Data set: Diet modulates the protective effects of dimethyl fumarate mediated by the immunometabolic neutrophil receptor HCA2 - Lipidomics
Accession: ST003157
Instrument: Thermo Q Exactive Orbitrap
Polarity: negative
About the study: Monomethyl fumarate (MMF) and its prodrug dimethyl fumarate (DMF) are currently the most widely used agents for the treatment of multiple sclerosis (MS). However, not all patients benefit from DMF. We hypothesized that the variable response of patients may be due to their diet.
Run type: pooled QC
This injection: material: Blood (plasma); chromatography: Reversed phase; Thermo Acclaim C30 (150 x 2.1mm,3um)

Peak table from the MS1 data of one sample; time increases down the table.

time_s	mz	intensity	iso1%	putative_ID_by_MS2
493	820.515	5.8e6	48
493	1474.843	3.2e6	86
493	838.561	1.4e6	55
493	927.524	1.2e6	44
496	800.546	2.3e7	48	PC 34:3, C42H78NO8P [M+HCOO]-
496	1173.762	2.4e6	79
496	868.533	1.9e6	54
496	728.525	1.1e6	44	C40H76NO8P [M-H]-
496	936.521	1.1e6	53
499	1175.777	9.0e6	78	C73H107O12-
499	788.546	7.6e6	45
499	738.509	2.0e6	46	PE 36:4, C41H74NO8P [M-H]-
502	986.535	1.8e6	57
502	849.614	1.4e6	-
502	1606.103	1.3e6	107
502	846.530	1.3e6	60
502	1792.092	1.2e6	93
504	1656.121	1.5e7	107
504	918.548	7.0e6	52	C48H82NNaO12P-
504	814.561	3.2e6	-	PC 35:3, C43H80NO8P [M+HCOO]-
504	1724.107	2.5e6	114
504	850.646	1.9e6	49
504	2461.670	1.7e6	180
504	840.533	1.3e6	52
504	2530.660	1.1e6	77
508	850.561	2.8e8	53	PC 38:6, C46H80NO8P [M+HCOO]-
508	747.566	1.2e8	46
508	687.545	4.4e7	42
508	790.539	2.7e7	49
508	1553.126	1.4e7	97
508	1450.132	4.0e6	84
508	815.557	3.2e6	-
508	864.575	2.7e6	63	PC 38:6, C46H80NO8P [M+CH3COO]-
508	2358.677	2.6e6	153
508	1621.114	2.5e6	95
508	829.568	2.1e6	-
508	2255.687	1.4e6	153
508	760.557	9.7e5	-
511	1682.135	3.2e6	107
511	1579.143	1.9e6	102
